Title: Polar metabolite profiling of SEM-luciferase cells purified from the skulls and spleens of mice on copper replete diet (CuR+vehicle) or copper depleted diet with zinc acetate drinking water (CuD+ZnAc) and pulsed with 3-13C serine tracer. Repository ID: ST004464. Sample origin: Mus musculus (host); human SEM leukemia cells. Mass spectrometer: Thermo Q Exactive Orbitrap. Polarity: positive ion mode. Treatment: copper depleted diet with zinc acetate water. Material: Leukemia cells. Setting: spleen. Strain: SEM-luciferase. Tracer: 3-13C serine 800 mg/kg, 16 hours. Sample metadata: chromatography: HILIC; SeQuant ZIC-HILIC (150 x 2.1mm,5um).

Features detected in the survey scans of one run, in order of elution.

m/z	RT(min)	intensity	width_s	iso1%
85.028	4.32	7.5e4	17	-
227.125	4.32	6.5e4	13	-
295.179	4.32	6.2e4	10	-
173.091	4.34	1.7e5	75	-
224.125	4.34	7.7e4	29	-
167.081	4.34	6.5e4	10	-
174.112	4.34	5.9e4	10	-
273.025	4.36	9.7e4	23	-
256.148	4.36	9.6e4	26	-
326.291	4.36	9.4e4	12	-
140.034	4.36	9.4e4	28	-
476.278	4.36	8.5e4	12	-
402.983	4.36	8.0e4	15	-
167.106	4.36	6.4e4	14	-
158.190	4.40	2.9e5	30	-
130.164	4.40	7.7e4	28	-
228.155	4.40	7.0e4	9	-
413.938	4.42	1.7e5	24	-
299.246	4.42	7.8e4	14	-
380.945	4.44	2.1e5	76	-
395.973	4.44	1.8e5	40	-
213.158	4.44	1.2e5	12	-
225.193	4.44	7.3e4	15	-
309.194	4.44	7.3e4	12	-
152.047	4.44	6.3e4	10	-
520.299	4.44	6.0e4	9	-
121.028	4.46	9.9e4	17	-
183.137	4.46	8.7e4	8	-
433.305	4.46	8.1e4	7	-
223.093	4.46	8.0e4	10	-
282.106	4.46	7.7e4	9	-
238.195	4.46	7.5e4	12	-
114.110	4.46	7.0e4	9	-
90.219	4.46	5.6e4	16	-
417.974	4.48	2.6e5	77	-
138.121	4.48	2.0e5	41	-
142.049	4.48	1.8e5	25	-
413.930	4.48	1.4e5	14	-
414.205	4.48	1.4e5	6	-
709.458	4.48	1.0e5	23	-
156.138	4.48	8.7e4	15	-
186.112	4.48	7.4e4	6	-
206.152	4.48	6.8e4	8	-
172.096	4.48	6.6e4	9	-
732.518	4.48	6.3e4	8	-
459.041	4.50	1.0e5	18	-
171.076	4.50	9.7e4	16	-
275.068	4.50	8.4e4	5	-
323.002	4.50	8.2e4	14	-
448.207	4.50	8.1e4	8	-
332.317	4.50	6.4e4	5	-
164.143	4.51	9.3e4	21	-
400.951	4.51	8.5e4	9	-
137.095	4.51	6.5e4	23	-
281.165	4.55	1.0e5	58	-
73.076	4.57	5.0e5	8	-
122.071	4.57	4.3e5	12	-
97.076	4.57	4.0e5	5	-
125.070	4.57	3.0e5	23	-
136.086	4.57	2.7e5	8	-
163.097	4.57	2.3e5	6	-
125.082	4.57	2.3e5	6	-
192.086	4.57	2.2e5	23	-
154.097	4.57	2.0e5	10	-
141.065	4.57	2.0e5	17	-
113.071	4.57	1.9e5	8	-
477.920	4.57	1.6e5	47	-
126.066	4.57	1.5e5	15	-
202.107	4.57	1.4e5	10	-
145.985	4.57	1.4e5	100	-
138.066	4.57	1.4e5	15	-
187.180	4.57	1.1e5	58	-
200.127	4.57	1.0e5	67	-
168.011	4.59	4.3e5	22	-
354.971	4.59	3.5e5	126	-
364.971	4.59	3.4e5	24	-
830.876	4.59	3.0e5	40	-
350.994	4.59	2.4e5	26	-
366.986	4.59	2.3e5	18	-
301.037	4.59	2.1e5	18	-
118.080	4.59	1.8e5	14	-
445.152	4.59	1.6e5	39	-
432.255	4.59	1.6e5	46	-
261.053	4.59	1.3e5	9	-
273.025	4.59	1.2e5	12	-
95.060	4.59	1.2e5	18	-
354.989	4.59	1.2e5	13	-
445.920	4.59	1.0e5	23	-
158.080	4.59	1.0e5	13	-
241.150	4.59	9.8e4	28	-
214.142	4.59	9.0e4	10	-
309.215	4.59	8.7e4	12	-
240.155	4.59	8.6e4	40	-
232.150	4.59	8.4e4	12	-
336.296	4.59	8.1e4	8	-
260.069	4.59	7.5e4	15	-
319.006	4.61	2.5e5	17	-
141.123	4.61	1.3e5	28	-
128.143	4.61	1.1e5	14	-
244.148	4.61	1.1e5	97	-
144.138	4.61	8.9e4	29	-
163.111	4.61	7.7e4	10	-
139.112	4.63	1.2e5	14	-
421.938	4.63	1.1e5	40	-
476.277	4.63	1.0e5	86	-
276.062	4.63	9.7e4	5	-
222.109	4.63	9.5e4	16	-
248.143	4.65	4.7e5	22	-
535.057	4.65	2.0e5	14	-
202.034	4.65	1.4e5	50	-
332.317	4.65	1.2e5	71	-
330.250	4.65	1.1e5	12	-
196.096	4.65	1.0e5	104	-
90.658	4.65	1.0e5	15	-
548.195	4.65	1.0e5	15	-
356.151	4.65	9.8e4	88	-
228.155	4.65	9.0e4	14	-
752.526	4.65	8.2e4	33	-
845.411	4.67	3.3e5	88	-
830.426	4.67	3.2e5	32	52
750.375	4.67	3.0e5	69	48
204.085	4.67	2.9e5	51	-
207.016	4.67	2.1e5	27	-
190.107	4.67	1.6e5	24	-
838.884	4.67	1.5e5	21	-
180.145	4.67	1.3e5	35	-
106.086	4.67	1.3e5	17	-
527.401	4.67	1.2e5	137	-
174.123	4.67	1.0e5	8	-
244.082	4.67	1.0e5	54	-
300.205	4.67	1.0e5	17	-
217.101	4.67	8.6e4	12	-
313.225	4.67	8.4e4	14	-
130.153	4.67	7.8e4	10	-
448.337	4.67	7.3e4	6	-
338.020	4.69	2.3e5	24	-
567.029	4.69	2.2e5	14	-
436.906	4.69	2.0e5	39	-
708.481	4.69	1.7e5	16	-
427.142	4.69	1.3e5	26	-
339.011	4.69	1.2e5	21	-
98.096	4.69	1.2e5	30	-
227.172	4.69	1.1e5	23	-
116.107	4.69	1.1e5	63	-
832.876	4.69	8.7e4	12	-
396.177	4.71	2.3e5	92	-
91.106	4.71	2.1e5	23	-
285.048	4.71	1.5e5	21	-
273.246	4.71	1.4e5	33	-
250.982	4.71	1.3e5	50	-
796.510	4.71	1.2e5	53	-
213.097	4.71	1.1e5	65	-
130.086	4.71	1.1e5	31	-
258.162	4.71	1.1e5	46	-
819.900	4.71	9.6e4	5	-
200.183	4.73	1.5e5	214	-
123.091	4.73	1.3e5	29	-
347.080	4.73	1.2e5	24	-
228.118	4.73	1.2e5	114	-
163.132	4.73	1.1e5	51	-
448.207	4.73	1.1e5	8	-
224.125	4.73	9.3e4	49	-
328.161	4.73	9.3e4	16	-
114.110	4.73	9.2e4	10	-
194.084	4.73	8.9e4	9	-
74.086	4.73	8.8e4	8	-
162.075	4.74	2.8e5	21	-
176.139	4.74	1.9e5	13	-
192.159	4.74	1.8e5	23	-
123.116	4.74	1.1e5	24	-
768.521	4.74	1.0e5	45	-
127.142	4.74	8.3e4	13	-
97.076	4.76	4.5e5	7	-
140.081	4.76	3.8e5	10	-
137.082	4.76	3.6e5	12	-
151.097	4.76	3.2e5	5	-
98.071	4.76	3.2e5	9	-
113.071	4.76	2.7e5	5	-
192.137	4.76	2.1e5	63	-
289.062	4.76	1.8e5	18	-
270.308	4.76	1.1e5	43	-
142.086	4.76	1.1e5	29	-
84.044	4.76	1.1e5	44	-
280.181	4.76	9.6e4	20	-
265.073	4.76	9.2e4	10	-
137.065	4.76	8.9e4	29	-
209.042	4.76	8.5e4	10	-
118.090	4.78	3.0e5	20	-
118.082	4.78	2.4e5	20	-
344.212	4.78	2.3e5	88	-
260.178	4.78	1.2e5	39	-
338.143	4.78	1.0e5	107	-
222.109	4.78	8.9e4	13	-
240.191	4.80	1.1e5	25	-
379.953	4.80	9.5e4	8	-
209.011	4.80	8.6e4	14	-
571.994	4.82	1.7e5	36	-
702.503	4.82	1.4e5	9	-
753.487	4.82	1.2e5	17	-
328.991	4.82	1.0e5	83	-
